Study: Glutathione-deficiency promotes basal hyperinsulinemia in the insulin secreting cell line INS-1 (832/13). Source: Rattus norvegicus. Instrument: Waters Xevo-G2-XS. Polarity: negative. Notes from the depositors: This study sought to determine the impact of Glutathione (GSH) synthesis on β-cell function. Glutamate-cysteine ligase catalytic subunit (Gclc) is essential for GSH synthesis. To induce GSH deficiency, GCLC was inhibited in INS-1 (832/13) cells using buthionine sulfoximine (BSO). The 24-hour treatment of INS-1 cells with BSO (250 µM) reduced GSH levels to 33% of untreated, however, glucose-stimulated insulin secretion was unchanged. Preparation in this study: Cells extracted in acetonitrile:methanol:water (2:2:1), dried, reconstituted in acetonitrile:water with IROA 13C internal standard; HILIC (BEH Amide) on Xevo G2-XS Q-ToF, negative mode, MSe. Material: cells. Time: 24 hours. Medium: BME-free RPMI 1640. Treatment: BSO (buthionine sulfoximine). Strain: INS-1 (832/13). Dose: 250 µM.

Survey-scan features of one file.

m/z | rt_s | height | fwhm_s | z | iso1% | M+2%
207.967 | 278 | 1.5e4 | 2 | - | - | -
515.914 | 278 | 1.4e4 | 2 | 1 | 12 | 31
113.023 | 278 | 1.1e4 | 2 | - | - | -
403.921 | 278 | 1.1e4 | 2 | - | - | -
161.044 | 278 | 8.0e3 | 6 | - | - | -
580.908 | 278 | 7.5e3 | 2 | 1 | 18 | 44
501.898 | 278 | 6.8e3 | 2 | - | - | -
319.958 | 278 | 6.3e3 | 2 | - | - | -
419.935 | 278 | 5.7e3 | 2 | - | - | -
223.981 | 278 | 5.7e3 | 2 | - | - | -
352.944 | 279 | 3.3e4 | 2 | 1 | 8 | 23
254.967 | 279 | 2.1e4 | 2 | - | - | -
142.974 | 279 | 1.7e4 | 2 | - | - | -
450.921 | 279 | 1.3e4 | 2 | - | - | -
338.928 | 279 | 1.3e4 | 2 | - | - | -
539.990 | 279 | 6.7e3 | 2 | - | - | -
436.905 | 279 | 6.4e3 | 2 | - | - | -
303.079 | 279 | 2.5e4 | 3 | 1 | 11 | 14
474.996 | 279 | 1.4e4 | 2 | 1 | 15 | 25
395.985 | 279 | 1.2e4 | 2 | 1 | 15 | 25
285.120 | 279 | 9.9e3 | 2 | - | - | -
460.980 | 279 | 8.2e3 | 2 | - | - | -
572.973 | 279 | 7.9e3 | 3 | - | - | -
493.962 | 279 | 6.9e3 | 2 | - | - | -
581.173 | 279 | 8.4e4 | 1 | 1 | 18 | 21
200.033 | 279 | 8.0e4 | 2 | - | - | -
524.119 | 279 | 6.8e4 | 1 | 1 | 17 | 18
510.100 | 279 | 3.9e4 | 1 | 1 | 17 | 22
679.155 | 279 | 2.6e4 | 1 | 1 | 24 | -
467.060 | 279 | 2.3e4 | 2 | 1 | 15 | 21
426.141 | 279 | 2.2e4 | 2 | - | - | -
410.001 | 279 | 2.2e4 | 2 | 1 | 10 | 22
589.111 | 279 | 2.1e4 | 2 | - | - | -
280.043 | 279 | 2.0e4 | 3 | - | - | -
453.043 | 279 | 2.0e4 | 1 | 1 | 15 | 24
532.052 | 279 | 1.8e4 | 2 | 1 | 22 | 26
736.209 | 279 | 1.7e4 | 1 | - | - | -
622.094 | 279 | 1.5e4 | 2 | 1 | 14 | 32
665.138 | 279 | 1.5e4 | 1 | - | - | -
608.078 | 279 | 1.4e4 | 2 | - | - | -
518.038 | 279 | 1.2e4 | 2 | 1 | 20 | 24
507.979 | 279 | 1.1e4 | 2 | 1 | 18 | 28
312.023 | 279 | 9.5e3 | 2 | - | - | -
551.018 | 279 | 8.7e3 | 2 | 1 | 21 | 34
369.082 | 279 | 8.3e3 | 2 | - | - | -
687.087 | 279 | 7.8e3 | 1 | 1 | 26 | -
565.201 | 279 | 7.5e3 | 2 | - | - | -
630.030 | 279 | 6.7e3 | 2 | 1 | 23 | 35
744.147 | 279 | 5.9e3 | 2 | 1 | 43 | -
355.066 | 279 | 5.6e3 | 2 | - | - | -
616.017 | 279 | 5.0e3 | 2 | - | - | -
667.143 | 279 | 4.9e3 | 2 | - | - | -
673.075 | 279 | 4.9e3 | 2 | 1 | 41 | 41
276.123 | 280 | 3.5e4 | 2 | - | - | -
198.074 | 280 | 1.6e4 | 4 | - | - | -
184.058 | 280 | 7.5e3 | 3 | - | - | -
565.038 | 280 | 7.3e3 | 2 | 1 | 29 | 36
202.030 | 280 | 6.2e3 | 2 | - | - | -
508.140 | 280 | 5.5e3 | 2 | - | - | -
116.319 | 280 | 2.7e4 | 2 | - | - | -
121.087 | 280 | 1.8e4 | 3 | - | - | -
490.135 | 280 | 1.5e4 | 2 | 1 | 21 | 17
471.033 | 280 | 1.1e4 | 2 | - | - | -
528.092 | 280 | 9.6e3 | 2 | - | - | -
413.975 | 280 | 6.3e3 | 3 | - | - | -
296.134 | 280 | 2.4e4 | 2 | 1 | 12 | -
251.104 | 280 | 1.3e4 | 4 | - | - | -
315.998 | 280 | 1.1e4 | 3 | 1 | 12 | 15
433.077 | 280 | 1.1e4 | 2 | 1 | 34 | 22
373.056 | 280 | 1.1e4 | 3 | 1 | 13 | -
376.129 | 280 | 1.0e4 | 2 | - | - | -
588.110 | 280 | 9.3e3 | 2 | - | - | -
264.027 | 280 | 5.0e4 | 2 | 1 | 11 | 8
323.044 | 280 | 3.8e4 | 1 | - | - | -
365.054 | 280 | 3.5e4 | 1 | - | - | -
293.033 | 280 | 2.4e4 | 1 | 1 | 16 | -
319.126 | 280 | 1.3e4 | 2 | 1 | 18 | -
443.121 | 280 | 6.2e3 | 2 | 1 | 28 | -
163.039 | 281 | 7.1e4 | 3 | - | - | -
399.297 | 281 | 6.5e4 | 2 | 1 | 9 | -
189.095 | 281 | 1.9e4 | 3 | - | - | -
408.123 | 281 | 1.4e4 | 3 | - | - | -
253.997 | 281 | 8.0e3 | 4 | - | - | -
93.033 | 281 | 7.4e3 | 4 | - | - | -
656.081 | 281 | 6.6e3 | 2 | 1 | 30 | -
407.121 | 281 | 6.1e3 | 3 | - | - | -
180.310 | 281 | 6.0e4 | 3 | - | - | -
399.457 | 281 | 2.0e4 | 2 | - | - | -
188.092 | 281 | 9.0e3 | 4 | - | - | -
327.063 | 281 | 6.4e3 | 3 | - | - | -
119.048 | 282 | 2.6e4 | 3 | - | - | -
421.076 | 282 | 2.0e4 | 3 | 1 | 18 | 10
281.017 | 282 | 1.1e4 | 2 | - | - | -
440.126 | 282 | 7.3e4 | 3 | 1 | 16 | 11
207.099 | 282 | 8.8e3 | 2 | - | - | -
384.065 | 282 | 3.7e4 | 6 | 1 | 20 | 12
303.108 | 283 | 2.9e4 | 5 | 1 | 15 | -
424.151 | 283 | 1.3e4 | 4 | 1 | 22 | -
481.155 | 283 | 1.0e4 | 3 | 1 | 24 | 21
203.081 | 283 | 4.9e3 | 6 | 1 | 20 | -
120.047 | 284 | 2.6e4 | 4 | - | - | -
196.060 | 284 | 1.9e4 | 4 | 1 | 14 | -
248.970 | 284 | 9.2e3 | 4 | - | - | -
322.047 | 284 | 5.3e3 | 4 | - | - | -
465.180 | 284 | 5.3e3 | 4 | - | - | -
279.187 | 284 | 5.0e3 | 4 | - | - | -
268.092 | 284 | 2.6e4 | 6 | 1 | 14 | -
313.120 | 285 | 1.3e4 | 3 | 1 | 20 | -
248.973 | 285 | 9.9e3 | 5 | - | - | -
349.094 | 285 | 2.1e4 | 5 | 1 | 16 | -
255.232 | 285 | 6.2e3 | 12 | - | - | -
401.075 | 285 | 1.6e4 | 2 | 1 | 19 | -
225.055 | 285 | 1.5e4 | 3 | 1 | 13 | -
313.116 | 285 | 1.2e4 | 3 | 1 | 22 | -
348.097 | 285 | 5.4e3 | 4 | - | - | -
236.092 | 285 | 5.2e3 | 7 | - | - | -
215.033 | 285 | 6.9e4 | 4 | 1 | 6 | 29
367.455 | 285 | 3.5e4 | 3 | - | - | -
214.070 | 285 | 1.5e4 | 11 | - | - | -
545.152 | 285 | 1.4e4 | 2 | 1 | 27 | -
247.061 | 285 | 5.0e3 | 5 | - | - | -
341.064 | 285 | 4.9e3 | 3 | - | - | -
289.071 | 285 | 4.9e3 | 6 | - | - | -
144.081 | 286 | 2.3e4 | 2 | 1 | 11 | -
529.177 | 286 | 1.2e4 | 2 | 1 | 25 | 12
408.126 | 286 | 1.1e4 | 3 | 1 | 34 | -
424.099 | 286 | 6.5e3 | 1 | 1 | 43 | -
326.451 | 286 | 5.9e3 | 1 | - | - | -
325.091 | 286 | 5.7e3 | 2 | - | - | -
149.059 | 286 | 5.2e3 | 3 | - | - | -
186.092 | 286 | 2.7e4 | 2 | - | - | -
675.241 | 286 | 8.2e3 | 2 | 1 | 34 | -
229.144 | 286 | 7.8e3 | 2 | 1 | 15 | -
276.076 | 286 | 6.1e3 | 6 | - | - | -
277.073 | 286 | 2.8e4 | 6 | - | - | -
331.088 | 287 | 2.5e4 | 4 | 1 | 17 | -
493.121 | 287 | 2.4e4 | 2 | 1 | 19 | 8
347.065 | 287 | 1.3e4 | 3 | - | - | -
357.105 | 287 | 1.2e4 | 3 | 1 | 19 | -
470.107 | 287 | 7.4e3 | 3 | 1 | 26 | 12
388.094 | 287 | 7.2e3 | 2 | - | - | -
291.005 | 287 | 5.2e3 | 5 | - | - | -
477.150 | 287 | 4.8e4 | 2 | 1 | 18 | -
372.120 | 287 | 2.2e4 | 5 | 1 | 29 | 8
306.087 | 287 | 1.8e4 | 6 | - | - | -
454.132 | 287 | 1.3e4 | 3 | 1 | 24 | -
518.127 | 287 | 4.9e3 | 3 | - | - | -
365.132 | 288 | 1.7e4 | 3 | - | - | -
245.092 | 288 | 7.2e3 | 3 | - | - | -
401.075 | 288 | 1.6e4 | 2 | - | - | -
446.056 | 288 | 8.7e3 | 3 | 1 | 19 | -
128.783 | 288 | 4.2e4 | 2 | - | - | -
279.362 | 288 | 1.9e4 | 3 | - | - | -
133.051 | 288 | 1.4e4 | 3 | - | - | -
408.089 | 288 | 6.9e3 | 2 | 1 | 33 | -
613.054 | 288 | 6.7e3 | 3 | 1 | 22 | 23
462.031 | 288 | 5.1e3 | 3 | 1 | 16 | 24
317.043 | 289 | 8.0e3 | 2 | 1 | 17 | -
597.081 | 289 | 7.3e3 | 3 | 1 | 25 | 12
188.002 | 289 | 7.0e3 | 2 | 1 | 16 | -
430.083 | 289 | 1.5e4 | 3 | 1 | 19 | -
210.037 | 289 | 1.3e4 | 4 | - | - | -
275.032 | 289 | 8.1e3 | 4 | - | - | -
284.077 | 289 | 5.2e3 | 2 | - | - | -
297.070 | 290 | 3.0e4 | 2 | 1 | 12 | -
146.044 | 290 | 1.8e4 | 3 | 1 | 8 | -
248.973 | 290 | 9.9e3 | 4 | - | - | -
313.044 | 290 | 5.2e3 | 2 | - | - | -
248.970 | 290 | 9.6e3 | 3 | - | - | -
464.166 | 290 | 1.0e4 | 5 | - | - | -
491.168 | 290 | 8.0e3 | 4 | 1 | 32 | -
114.055 | 291 | 2.4e4 | 2 | 1 | 6 | -
141.015 | 291 | 1.3e4 | 3 | 1 | 6 | -
443.163 | 291 | 1.3e4 | 1 | 1 | 20 | 9
404.086 | 291 | 6.2e4 | 1 | - | - | -
389.118 | 291 | 3.8e4 | 2 | - | - | -
130.086 | 291 | 2.2e4 | 2 | 1 | 8 | -
390.113 | 291 | 1.5e4 | 2 | 1 | 15 | -
134.046 | 291 | 9.5e3 | 3 | - | - | -
292.140 | 291 | 8.2e3 | 2 | 1 | 14 | -
353.130 | 291 | 7.9e3 | 2 | - | - | -
462.187 | 291 | 7.1e3 | 2 | - | - | -
338.042 | 291 | 5.7e3 | 1 | - | - | -
384.085 | 291 | 1.0e4 | 1 | - | - | -
644.264 | 291 | 9.4e3 | 2 | 1 | 28 | -
600.225 | 291 | 7.4e3 | 2 | - | - | -
202.106 | 291 | 6.1e3 | 3 | - | - | -
742.304 | 291 | 5.1e3 | 2 | 1 | 42 | -
1033.310 | 291 | 2.2e4 | 3 | 1 | 37 | 32
490.181 | 291 | 8.1e3 | 1 | - | - | -
526.216 | 291 | 5.0e3 | 2 | - | - | -
564.222 | 292 | 3.6e4 | 2 | 1 | 25 | 9
335.068 | 292 | 3.0e4 | 2 | 1 | 11 | 13
603.232 | 292 | 2.2e4 | 2 | 1 | 31 | -
541.207 | 292 | 2.0e4 | 1 | 1 | 23 | 11
735.258 | 292 | 1.3e4 | 5 | 1 | 36 | -
1049.285 | 292 | 1.1e4 | 2 | 1 | 40 | 38
593.289 | 292 | 5.9e3 | 2 | - | - | -
773.227 | 292 | 2.8e4 | 5 | 1 | 29 | 25
789.199 | 292 | 6.0e3 | 3 | 1 | 37 | 37
